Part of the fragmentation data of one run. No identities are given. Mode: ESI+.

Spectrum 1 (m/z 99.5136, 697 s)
79.0001 300
84.0002 116
88.0052 634
89.0019 156
96.9845 148
97.0087 615
98.0080 999

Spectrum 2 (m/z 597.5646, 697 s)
82.9467 130
99.0653 130
113.0450 87
117.0364 101
127.1490 85
132.0915 111
135.1191 81
138.9837 77
149.0994 128
164.9848 105
168.1340 87
181.0856 89
196.9787 103
211.9982 93
276.1663 83
295.1107 83
295.2689 95
296.3024 120
307.1170 99
312.3356 101
325.1572 95
345.2822 188
347.1779 85
350.1660 77
379.2197 77
573.0269 81
595.3049 120
597.5679 999

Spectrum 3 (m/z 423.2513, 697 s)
83.0700 233
123.0408 247
140.9940 175
158.0137 197
167.0156 175
169.0563 215
173.0125 326
176.9841 372
195.0978 168
199.0252 172
208.8248 172
235.1328 186
337.7611 183
342.2114 179
349.3180 172
359.2106 917
360.2074 233
377.2204 999
377.2828 190
382.2212 276
395.2261 247
396.2362 369
397.2151 211
398.2310 190
408.3874 251
421.2155 258
421.3087 204
423.2523 283

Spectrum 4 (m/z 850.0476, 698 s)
155.0051 67
175.9891 87
184.0726 164
187.1067 55
198.9901 55
223.0638 51
235.0368 59
236.9537 72
237.9410 52
245.9351 61
248.9198 121
257.1038 80
267.1366 70
282.0509 69
317.9384 55
319.9310 74
461.2411 55
468.1960 52
500.1937 54
676.9868 89
686.0331 51
693.4090 56
796.0190 61
807.9998 999
809.0012 264
809.4393 70
846.6797 73
850.0550 138

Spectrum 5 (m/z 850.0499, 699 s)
123.0451 41
153.1304 35
166.9417 34
184.0737 133
210.9206 38
236.9613 74
245.9327 94
248.9129 42
254.9805 57
359.9369 43
360.9401 34
372.7776 33
385.1768 39
414.2688 33
423.2307 35
427.2731 35
431.9753 44
517.7894 34
633.3804 35
673.5051 52
675.9824 93
807.9211 40
808.0027 999
808.5078 35
809.0004 115
811.0406 35
817.3824 44
850.0540 174

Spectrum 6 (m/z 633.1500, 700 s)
122.0466 91
123.0395 101
126.1414 74
127.0765 63
182.9855 72
194.8451 66
194.9927 70
207.0304 114
215.1290 66
237.8886 76
270.9766 80
279.1193 68
282.0482 101
287.0052 72
297.1676 65
298.1071 89
329.2369 72
355.0690 68
356.0784 95
373.0815 70
385.1840 68
409.2292 65
433.7361 70
449.2073 65
486.4157 76
570.4975 72
615.3953 84
633.1508 999

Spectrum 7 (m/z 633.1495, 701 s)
99.0464 25
137.0570 22
194.9993 21
207.0263 32
209.0147 21
223.0660 45
224.0640 25
225.0570 61
227.0348 20
250.9848 25
252.9079 20
278.2256 23
283.0443 55
285.0124 28
286.0130 43
299.0729 37
303.0609 22
356.0738 37
357.0663 41
358.0653 23
371.0973 65
372.1094 28
373.1010 45
374.1025 44
569.7570 25
611.9293 37
630.5068 21
633.1522 999

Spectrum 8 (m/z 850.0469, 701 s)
122.9516 48
125.9823 48
135.1228 55
165.9554 54
167.9414 70
179.0684 75
185.9454 51
187.0427 75
195.0518 51
198.9986 49
225.0437 81
252.0682 51
267.0056 67
299.9324 110
315.9444 51
372.1021 49
386.6887 52
454.9373 62
470.2280 55
523.9534 78
543.9645 67
655.9744 51
675.9825 63
685.4370 57
719.4866 54
808.0001 999
809.0065 142
850.0485 184

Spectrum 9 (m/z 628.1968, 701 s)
149.0468 95
207.0340 386
209.0157 77
223.0657 539
224.0644 136
225.0421 438
227.0211 108
265.0222 159
266.9980 230
268.0016 84
281.0534 283
285.0115 277
286.0109 121
297.0868 227
299.0625 456
300.0607 142
301.0624 135
341.0259 99
355.0727 605
356.0706 294
359.0313 112
371.1011 999
372.1024 311
373.0966 259
445.1198 409
446.1263 125
519.1360 77
625.3263 76

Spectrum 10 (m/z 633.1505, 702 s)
149.0475 16
160.1078 10
207.0355 16
210.0143 11
223.0707 13
225.0431 26
227.0376 33
281.0556 12
282.0504 16
284.0566 11
285.0089 13
286.0075 19
287.0044 10
299.0632 35
300.0604 11
301.0631 24
355.0726 14
356.0691 19
357.0714 39
371.1039 11
372.1005 53
373.1009 65
374.1044 15
375.0979 13
447.1171 14
630.2424 12
631.4929 12
633.1506 999

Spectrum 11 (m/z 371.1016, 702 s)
83.0478 124
127.0111 124
129.0566 483
130.0581 146
147.0414 209
155.0848 143
162.1374 128
177.0921 157
178.9642 121
193.8859 121
237.1119 278
250.9659 132
252.9684 165
267.0027 512
268.9873 337
270.9833 128
278.9736 135
283.0328 146
285.0092 699
286.0059 220
299.0580 245
331.2179 220
355.0718 999
356.0692 498
358.0797 143
369.1572 132
369.1885 154
369.2283 271

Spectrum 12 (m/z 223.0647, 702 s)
97.0383 116
116.9729 76
118.9714 141
135.9703 134
137.9695 271
139.9247 239
140.9515 69
141.9382 337
155.9745 380
156.9856 322
169.9422 80
169.9812 192
170.0444 69
171.0153 87
180.9796 134
182.9651 308
183.9750 159
185.9831 152
190.9993 188
192.0002 109
198.9696 76
200.9738 999
201.9786 308
206.9888 98
207.0307 333
208.0328 148
210.0118 253
223.0662 391

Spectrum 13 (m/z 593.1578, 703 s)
85.0998 123
87.0516 140
91.0592 123
123.0839 128
124.9677 137
157.0078 140
167.0373 120
181.0779 126
184.0707 126
201.1588 128
221.0876 162
233.0156 170
253.1075 134
281.0564 240
285.0118 304
286.0092 140
299.0700 251
300.0634 282
310.3217 131
313.2861 148
344.9697 206
351.1797 142
355.0704 999
356.0705 176
358.0586 156
390.0525 142
402.0025 167
591.3399 131

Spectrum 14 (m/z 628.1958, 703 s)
191.0036 155
207.0324 349
209.0134 184
209.0811 138
223.0626 759
224.0634 264
225.0432 721
226.0459 162
266.9980 389
267.9996 186
268.9924 180
269.9855 109
281.0521 162
282.0512 124
285.0078 369
297.0832 415
298.0881 131
299.0634 393
300.0657 393
329.1578 111
355.0703 937
357.0671 417
359.0344 266
360.0313 118
371.1041 999
372.1013 471
373.1012 326
445.0947 164

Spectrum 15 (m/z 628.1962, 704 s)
121.0143 455
159.1201 329
173.0114 240
223.0629 999
224.0639 309
225.0432 824
226.0444 195
251.1271 195
267.0003 374
281.0515 459
283.0516 284
285.0109 215
297.0786 447
299.0613 520
329.1638 199
355.0675 715
357.0699 260
359.0287 244
371.0976 995
372.1033 337
373.1048 309
430.6720 199
445.1156 309
446.1231 219
447.1214 191
464.3424 203
626.2953 203
626.3737 207

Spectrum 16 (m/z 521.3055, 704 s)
118.0865 89
165.0902 68
168.9972 82
169.0858 70
173.1562 65
176.9267 66
181.0842 101
184.0722 91
197.0789 58
201.0827 68
209.0823 61
212.0783 63
228.9902 65
242.8971 58
287.1444 65
301.0779 73
312.9149 77
366.7681 59
367.1143 73
417.3527 65
434.1822 63
435.3162 77
481.2579 84
488.4187 59
490.2411 65
519.2867 239
519.4109 136
521.3092 999

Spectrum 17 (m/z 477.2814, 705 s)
89.0017 90
121.0271 150
141.0952 93
158.9982 79
163.1466 87
172.0033 107
181.0831 141
183.0654 169
184.0614 85
185.1129 113
186.9384 124
187.0802 116
198.9626 96
207.0346 82
218.9908 130
251.0395 107
254.0350 104
261.0973 102
265.1405 82
319.2210 102
420.1587 144
447.3186 104
451.9167 82
452.7834 104
474.2412 102
475.3449 206
475.3967 141
477.2799 999

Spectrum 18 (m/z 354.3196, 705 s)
75.0275 43
77.0069 34
79.0219 27
95.0183 55
97.1037 43
99.0633 63
99.0917 22
101.0413 22
111.1197 26
113.0795 27
117.0746 64
125.0670 29
131.0882 96
135.0865 39
141.1636 21
147.0853 80
149.0994 41
153.0985 22
295.2860 30
313.2940 353
314.2971 95
331.3036 999
332.3047 236
333.3037 63
349.3126 53
350.3209 29
354.3196 554

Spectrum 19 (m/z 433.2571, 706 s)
83.0457 122
87.1022 104
113.1320 88
118.0887 99
120.9837 83
148.9899 146
178.9038 86
179.0680 86
184.0782 273
192.1104 99
195.0026 96
207.1004 83
225.9639 94
238.0017 86
253.0187 91
265.0974 96
292.1316 114
297.9633 96
306.1444 88
345.7947 99
356.1064 94
384.2582 86
386.8428 104
393.3004 166
394.1274 83
429.7096 83
431.1878 94
433.2582 999

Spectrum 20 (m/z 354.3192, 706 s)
77.0064 208
86.0713 46
89.0764 42
95.0190 59
99.0631 122
109.1036 82
111.1197 54
113.0794 80
113.1333 43
117.0739 128
118.0749 65
130.0594 39
131.0884 86
147.0829 67
149.1006 59
163.0728 70
193.9633 39
237.1181 39
294.2715 39
313.2935 448
314.2882 55
329.3010 41
331.3030 999
332.3058 197
333.3031 86
349.3179 67
352.1870 48
354.3228 456

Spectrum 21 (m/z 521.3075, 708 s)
99.1193 89
123.0799 83
141.0904 74
149.0968 56
153.1403 96
154.0052 72
176.9516 69
199.9890 65
209.0879 76
209.1469 65
225.0482 69
242.9408 94
264.1696 67
272.9905 60
274.1154 63
275.1266 74
319.1857 80
328.9775 72
341.1495 83
347.1939 85
363.2570 63
393.2996 67
454.7561 143
462.8758 94
476.6760 89
500.8142 80
501.5016 74
521.3081 999

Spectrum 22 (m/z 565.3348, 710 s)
107.0810 46
131.0740 55
151.1438 53
169.0484 51
187.9908 51
198.8647 53
203.1043 48
206.0544 51
221.0459 66
240.8729 45
282.0615 52
282.2835 46
296.8717 85
309.3307 52
310.1818 59
310.3131 82
311.3151 102
327.3439 46
373.1145 71
389.9477 48
429.0009 46
452.2745 49
471.4507 53
553.6381 61
562.2972 46
562.6301 49
563.3792 55
565.3386 999

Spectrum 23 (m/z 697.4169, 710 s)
116.9990 74
117.0925 62
147.1177 88
184.9859 69
192.0771 66
207.0396 64
223.0615 62
243.1196 66
244.9131 66
248.9879 80
252.8449 80
260.0411 69
271.1195 143
271.1486 130
298.1783 64
310.2221 97
329.1588 62
335.1823 80
375.1675 62
439.3187 83
445.1299 62
448.2728 78
462.2410 83
563.1562 67
587.5763 64
676.6091 62
694.6190 85
697.4202 999

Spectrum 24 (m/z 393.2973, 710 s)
90.9776 110
116.9712 92
128.9842 107
134.9526 95
139.0341 71
149.0290 122
151.0267 104
153.0536 113
166.9823 113
171.9548 95
184.0739 255
190.0618 104
212.1512 92
223.1000 127
254.1089 142
264.2746 86
264.8985 95
269.7966 101
282.1085 110
282.1796 98
295.0519 148
351.9000 125
353.7889 119
368.8724 98
368.9261 83
391.0057 98
391.2492 74
393.2963 999

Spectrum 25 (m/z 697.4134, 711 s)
109.1039 57
140.0793 37
164.9502 42
177.1116 53
181.0901 60
194.9919 42
199.0940 44
227.0875 36
240.0636 39
271.1174 35
282.2768 42
285.9291 39
287.7646 35
331.1628 45
369.7742 36
371.1032 46
406.0084 35
445.1906 39
463.2187 37
471.1548 37
591.3553 36
665.6995 62
676.6155 51
677.6292 39
694.6170 45
695.3068 57
695.6111 61
697.4141 999

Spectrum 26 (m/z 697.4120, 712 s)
80.9477 105
139.0397 144
171.9810 102
179.0026 119
184.0797 138
187.0324 99
203.0005 102
227.0895 105
228.0074 127
240.0922 91
241.1248 132
247.0889 110
253.1060 132
266.0172 94
266.2463 88
311.2992 91
340.1534 102
345.1954 99
359.1755 91
395.2736 99
410.9391 102
582.0214 102
676.6133 229
693.6202 304
694.4064 102
694.6270 276
695.3865 99
697.4153 999

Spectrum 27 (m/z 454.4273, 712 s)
86.1053 68
97.0622 75
119.0866 126
121.0684 77
138.1072 68
139.1337 68
141.1633 63
166.1235 257
177.0893 63
184.0746 84
184.0939 82
184.1385 176
191.9010 61
198.2356 61
223.0597 75
233.0092 61
237.8818 66
270.3146 215
287.0058 70
293.2027 65
409.2648 82
432.2969 75
435.2961 80
436.4147 999
437.4189 235
438.4185 101
452.4482 63
454.4239 934

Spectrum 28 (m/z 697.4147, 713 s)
87.0406 80
121.1007 74
151.0763 74
152.1486 66
167.0706 78
175.9693 68
180.0025 74
197.0857 134
199.0593 66
203.0508 76
218.0318 94
223.0898 100
228.9993 72
239.0945 86
283.1287 74
283.2847 68
309.1822 66
382.2062 76
385.1821 78
386.8540 68
395.7316 66
441.1563 74
603.1786 68
675.6071 66
693.6221 120
694.6100 154
695.3989 70
697.4118 999

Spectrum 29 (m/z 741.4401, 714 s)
93.0666 114
121.0308 107
130.1614 102
167.0589 107
184.0739 470
210.1592 135
212.9997 99
223.0924 127
238.9687 89
266.9987 94
269.0620 122
271.1210 109
277.0742 127
322.7788 92
343.0222 109
343.0970 86
367.1973 94
386.1858 92
421.7646 94
422.4309 94
445.8200 107
468.9088 92
550.6965 97
603.4652 99
636.4247 104
669.3564 119
737.5758 102
741.4462 999

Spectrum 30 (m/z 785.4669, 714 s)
125.0014 41
184.0748 999
185.0801 60
785.4641 41

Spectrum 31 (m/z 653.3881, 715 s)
153.0924 45
167.0049 43
173.0124 44
187.9988 35
205.0466 45
215.0873 38
223.0995 63
227.0382 35
227.0872 37
258.0100 45
265.2751 37
279.1147 55
384.4700 57
391.7424 46
407.3120 41
417.7975 39
418.7908 37
472.6518 61
485.0450 56
534.5342 39
539.3323 35
572.8399 35
597.2802 35
607.2852 42
611.4223 42
637.1913 37
651.3431 49
653.3860 999

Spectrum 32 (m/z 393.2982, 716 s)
81.0729 43
97.1017 54
103.9815 43
119.0827 43
121.0290 46
123.0841 54
126.0033 34
149.0235 416
150.0255 120
150.8376 53
156.9767 59
167.0366 64
179.1057 53
184.0761 131
221.0937 45
224.0797 51
225.0419 77
238.9070 61
263.1504 37
265.2777 61
272.9824 46
275.2344 50
283.8131 46
350.9024 46
370.8171 54
385.3432 42
391.2863 48
393.3017 999

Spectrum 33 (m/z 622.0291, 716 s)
184.9675 15
186.9617 15
197.0813 21
203.9859 17
209.9522 16
212.9177 25
225.9320 20
227.9258 20
232.9249 18
243.9396 17
244.9300 16
245.9380 38
267.9426 15
274.9287 31
287.9504 23
289.9538 26
329.9546 15
331.9532 31
353.9638 16
393.9723 24
411.9791 18
413.9748 41
476.0037 19
477.9873 25
540.0083 107
558.0075 27
619.2900 16
622.0281 999

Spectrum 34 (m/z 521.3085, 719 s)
149.0486 60
161.0147 60
167.0572 73
167.1425 104
173.9862 71
177.0305 58
179.1048 58
199.0575 91
225.0426 58
226.0746 80
270.3249 60
284.0953 58
285.1321 60
307.0710 71
334.1690 62
335.1907 75
365.1885 58
370.7456 58
371.0578 99
381.3195 60
389.0556 57
404.2089 77
405.1564 73
495.8763 58
502.6046 58
518.3588 68
519.2744 108
521.3058 999

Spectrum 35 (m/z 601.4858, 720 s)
130.1585 64
153.0902 64
154.0898 64
164.9897 115
165.0927 64
165.9846 61
179.0040 118
194.9966 430
196.9771 127
197.0098 271
210.9946 84
214.9783 105
228.9992 285
230.0046 91
232.9937 64
233.2020 95
237.0148 76
237.0502 72
245.0719 92
261.1021 72
265.0735 86
281.2327 72
301.7865 64
403.1447 66
470.2072 67
598.5994 66
599.0827 81
601.4849 999

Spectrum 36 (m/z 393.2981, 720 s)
98.9872 92
149.0244 353
150.0254 133
158.9972 95
161.1099 180
162.9062 150
175.1182 133
183.1011 102
184.0754 313
185.0774 92
191.0325 99
194.0079 153
194.9933 122
203.0300 92
214.9957 122
222.9743 116
223.0636 146
233.1191 139
250.2531 109
264.2714 173
306.1765 129
321.2057 116
335.2367 126
364.9207 112
368.7659 133
370.2036 129
385.3336 102
393.2990 999

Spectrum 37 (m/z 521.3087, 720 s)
111.0841 36
124.0445 37
151.1108 49
153.9389 36
190.8995 36
197.9804 72
199.0401 42
205.0980 46
228.8962 46
229.0397 49
231.0426 39
241.9724 41
252.9486 42
271.0339 50
272.1203 36
273.1448 36
299.0695 89
321.0690 55
360.0185 49
384.9826 40
420.1899 54
422.0617 36
467.8712 46
497.8516 53
505.3193 46
519.3975 59
519.4576 39
521.3076 999

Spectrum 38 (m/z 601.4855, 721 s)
95.0839 69
151.0011 71
155.1131 83
164.9852 278
179.0024 505
180.9812 223
181.9801 66
194.9952 351
196.9744 158
197.0120 220
198.9885 77
209.0589 71
213.0114 81
214.9895 182
228.9989 169
232.9880 73
237.0435 79
259.9316 66
263.1060 101
267.0842 131
293.2142 73
303.8112 85
306.2778 73
319.1539 71
339.8415 75
366.9778 69
518.1936 75
601.4874 999

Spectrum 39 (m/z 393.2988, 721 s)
83.0877 157
121.0991 142
122.0947 102
125.0603 145
134.9767 145
135.9707 106
136.8999 126
149.0241 338
165.8085 134
174.0124 126
179.9534 110
184.0721 358
195.9145 114
205.0865 130
207.0983 122
218.0074 189
237.1183 106
237.1698 142
241.0995 122
284.0513 145
290.1498 161
350.3738 126
354.1575 126
371.0988 126
378.2164 118
391.1928 228
391.3171 126
393.3018 999

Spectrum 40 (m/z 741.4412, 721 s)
93.0752 72
113.0964 72
140.0851 69
149.0451 125
164.9864 67
174.9895 63
177.1192 70
216.0304 85
232.1902 101
239.0957 67
251.0805 67
311.1472 74
333.1310 69
336.0301 76
341.1253 65
367.8176 65
368.0870 90
376.0723 70
381.1732 65
423.2237 74
437.1913 70
477.2898 81
503.1165 81
539.7095 70
623.3467 69
645.4073 63
699.5892 72
741.4374 999

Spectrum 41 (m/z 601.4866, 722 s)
128.0799 179
151.0232 160
156.9872 140
164.9850 937
176.9866 163
179.0018 853
180.0032 280
180.9938 290
191.0000 160
194.8877 137
194.9971 612
195.9929 244
196.9762 599
197.0118 407
210.9928 234
214.9842 254
229.0131 547
230.0027 182
249.0798 133
251.1319 146
272.8838 130
279.1246 192
283.0865 176
295.1542 150
305.9474 130
485.6513 130
499.9885 140
601.4953 999

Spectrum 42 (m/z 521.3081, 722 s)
93.0690 60
123.1153 124
131.0714 74
135.0416 59
137.1341 62
138.0686 77
159.9975 64
184.0818 60
196.0001 67
201.0689 67
207.0324 67
209.0098 65
225.0470 95
228.0245 60
255.1328 72
264.1304 59
273.1451 60
298.9539 65
327.0352 67
335.1877 69
385.3457 87
386.9820 65
427.6749 70
476.7183 77
481.2579 69
481.9978 60
519.2955 65
521.3096 999

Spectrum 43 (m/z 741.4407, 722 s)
83.0867 116
99.0450 103
149.0464 151
165.0902 97
174.9958 108
179.0041 108
179.1008 100
184.0755 246
227.0901 143
245.0534 116
253.1448 108
255.0004 116
269.1091 108
281.0523 173
290.8489 105
297.1386 132
328.1548 103
360.0208 100
366.4289 124
369.1911 105
416.9032 108
434.3001 95
463.9076 100
677.5818 100
701.5699 97
701.8979 100
739.3377 111
741.4364 999

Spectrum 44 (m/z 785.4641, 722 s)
86.0973 37
124.9997 69
184.0744 999
185.0777 41
785.4633 75

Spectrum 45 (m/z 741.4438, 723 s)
121.1039 46
123.0417 63
184.0765 136
193.1224 47
209.0798 67
223.0414 57
223.0971 47
234.1248 58
243.1170 61
250.1214 57
257.2332 64
271.1160 51
274.9295 46
283.1545 56
290.0852 47
300.0641 49
305.2402 58
315.1788 47
359.0475 60
417.0381 51
442.7389 54
503.1092 53
507.2387 50
573.0151 47
575.5129 53
669.3388 60
739.4925 77
741.4401 999

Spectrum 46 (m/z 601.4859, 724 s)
80.9487 90
166.9697 82
179.0025 453
180.9809 159
181.9857 100
182.9597 78
194.9975 317
196.9964 78
198.9910 207
210.9878 124
213.0098 142
213.0980 92
214.9928 233
228.9997 351
233.1914 102
247.0142 180
249.0845 76
259.0202 96
267.0989 104
277.1849 128
298.3653 84
328.1349 88
349.2018 134
431.7892 82
459.1925 76
483.6903 80
599.4717 134
601.4833 999

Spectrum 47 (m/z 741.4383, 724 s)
81.0727 57
99.0827 64
117.0929 64
118.0877 62
134.0900 67
136.9725 57
140.0809 68
147.0985 57
149.0614 76
175.0975 62
184.0764 118
193.2027 64
195.1081 67
226.0277 78
236.9906 70
239.0924 100
249.0800 65
283.0312 59
338.8018 65
340.9076 70
403.2227 79
501.7791 84
507.2231 67
695.4999 62
738.6369 60
738.7049 64
739.4764 75
741.4370 999

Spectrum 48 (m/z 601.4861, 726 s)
107.9714 89
164.9854 261
165.9825 145
174.1447 111
179.0015 971
180.9780 117
181.0009 189
182.9960 147
194.9997 115
195.9999 206
197.0188 159
198.9890 142
210.9933 94
213.0082 368
214.9816 104
229.0004 406
229.9987 117
244.1588 121
267.1265 94
281.1098 128
282.0741 100
296.1382 85
323.1413 87
374.9455 85
552.2880 134
561.1997 104
599.3079 91
601.4813 999

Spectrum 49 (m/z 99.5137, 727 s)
79.0007 114
79.9972 37
84.9981 50
88.0053 522
89.0040 260
97.0103 999
98.0113 312

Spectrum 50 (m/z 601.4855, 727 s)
164.9877 89
175.1121 55
175.1485 55
177.0728 69
179.0034 406
180.9787 87
194.9956 259
197.0112 65
198.0125 108
201.9755 57
210.9912 198
211.9971 100
213.0072 79
214.9853 175
215.0209 60
229.0044 143
229.9994 61
232.9991 91
281.1031 132
295.1187 60
307.1479 67
309.2827 61
339.1393 61
355.2736 55
485.4143 64
523.2444 55
599.4550 75
601.4839 999

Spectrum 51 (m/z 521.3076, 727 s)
80.9502 65
83.0870 127
109.1045 137
119.0227 72
133.0819 106
152.9989 63
155.0389 104
157.0903 63
165.0903 86
167.9826 63
189.9822 65
217.0807 63
235.0137 67
237.1144 129
251.1681 67
253.0722 78
292.0659 65
333.2706 63
362.2411 86
404.9848 76
415.8723 71
440.8527 78
501.3460 88
507.4388 74
518.3211 72
519.2557 110
519.3642 127
521.3063 999

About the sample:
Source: Mus musculus
Instrument: maXis 4G
Extract: methanol
Dose: 10x dilution
Material: peripheral blood plasma
Setting: germ-free
Data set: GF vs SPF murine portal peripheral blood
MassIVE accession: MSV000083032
